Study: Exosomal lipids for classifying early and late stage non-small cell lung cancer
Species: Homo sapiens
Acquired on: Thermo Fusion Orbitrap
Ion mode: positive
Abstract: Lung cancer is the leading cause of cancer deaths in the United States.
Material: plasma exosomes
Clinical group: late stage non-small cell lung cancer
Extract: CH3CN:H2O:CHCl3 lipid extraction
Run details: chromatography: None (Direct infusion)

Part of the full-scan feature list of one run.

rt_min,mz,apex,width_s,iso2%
0.99,560.416,1.9e5,22,-
0.99,433.331,1.8e5,54,-
0.99,468.390,1.8e5,22,-
0.99,736.521,1.7e5,27,-
0.99,556.442,1.4e5,27,-
1.08,230.248,3.8e6,38,-
1.08,239.149,2.7e6,231,-
1.08,258.279,2.5e6,54,-
1.08,360.324,1.5e6,231,-
1.08,279.093,7.7e5,237,-
1.08,214.253,7.0e5,237,-
1.08,850.786,4.7e5,59,-
1.08,386.326,4.4e5,231,-
1.08,808.585,3.2e5,231,-
1.08,275.162,2.9e5,59,-
1.08,812.615,2.7e5,22,-
1.08,701.410,2.6e5,43,-
1.08,441.298,2.5e5,54,-
1.08,518.336,2.5e5,32,-
1.08,300.253,2.4e5,129,-
1.08,413.266,2.4e5,33,-
1.08,368.425,2.3e5,22,-
1.08,593.598,2.1e5,226,-
1.08,692.480,1.9e5,91,-
1.08,242.284,1.9e5,103,-
1.08,516.426,1.7e5,27,-
1.08,453.167,1.7e5,54,-
1.08,261.131,1.6e5,32,-
1.08,257.179,1.5e5,32,-
1.08,193.159,1.5e5,65,-
1.08,427.251,1.5e5,81,-
1.08,1128.315,1.4e5,38,-
1.08,544.457,1.4e5,22,-
1.08,796.739,1.3e5,32,-
1.08,469.329,1.3e5,48,-
1.17,682.654,5.2e5,231,-
1.17,760.576,4.7e5,231,-
1.17,424.282,4.4e5,54,-
1.17,255.159,4.0e5,54,-
1.17,298.186,3.9e5,65,-
1.17,337.235,3.8e5,231,-
1.17,719.649,2.4e5,221,-
1.17,286.238,1.8e5,221,-
1.17,223.133,1.8e5,54,-
1.17,349.178,1.8e5,27,-
1.17,896.770,1.8e5,215,-
1.17,242.211,1.7e5,204,-
1.17,376.298,1.7e5,38,-
1.17,687.548,1.7e5,22,-
1.17,482.405,1.5e5,32,-
1.17,600.468,1.4e5,27,-
1.17,464.144,1.3e5,32,-
1.17,246.206,1.2e5,48,-
1.17,643.622,1.2e5,81,-
1.17,265.180,1.1e5,22,-
1.17,441.332,1.1e5,75,-
1.26,193.122,2.4e6,54,34
1.26,280.235,3.6e5,54,-
1.26,903.820,3.6e5,231,-
1.26,209.117,3.5e5,54,-
1.26,277.216,2.5e5,43,-
1.26,470.296,2.1e5,113,-
1.26,251.164,1.7e5,43,-
1.26,524.371,1.4e5,91,-
1.26,824.770,1.4e5,27,-
1.26,461.257,1.4e5,70,-
1.26,804.551,1.3e5,70,-
1.35,221.154,1.4e6,54,-
1.35,317.324,5.5e5,231,-
1.35,361.327,3.6e5,231,-
1.35,207.174,1.9e5,54,-
1.35,288.253,1.6e5,91,-
1.35,346.295,1.6e5,32,-
1.35,267.195,1.2e5,43,-
1.35,237.148,1.1e5,27,-
1.44,786.601,2.4e6,43,-
1.44,333.204,3.9e5,59,-
1.44,258.243,3.0e5,65,-
1.44,815.700,1.5e5,54,-
1.44,328.248,1.5e5,48,-
1.44,259.167,1.2e5,48,-
1.44,203.143,1.2e5,32,-
1.44,528.393,1.1e5,86,-
1.53,902.817,4.5e5,86,-
1.53,180.138,1.7e5,54,-
1.53,372.347,1.4e5,140,-
1.53,683.491,1.3e5,32,-
1.53,529.414,1.2e5,43,-
1.53,374.238,1.1e5,75,-
1.62,548.504,1.1e6,43,-
1.62,752.607,5.1e5,231,-
1.62,702.651,4.1e5,226,-
1.62,261.185,2.3e5,226,-
1.62,273.262,2.1e5,86,-
1.62,670.510,1.7e5,113,-
1.62,654.515,1.7e5,97,-
1.62,301.293,1.4e5,38,-
1.62,188.128,1.4e5,65,-
1.62,533.457,1.3e5,27,-
1.62,235.206,1.3e5,43,-
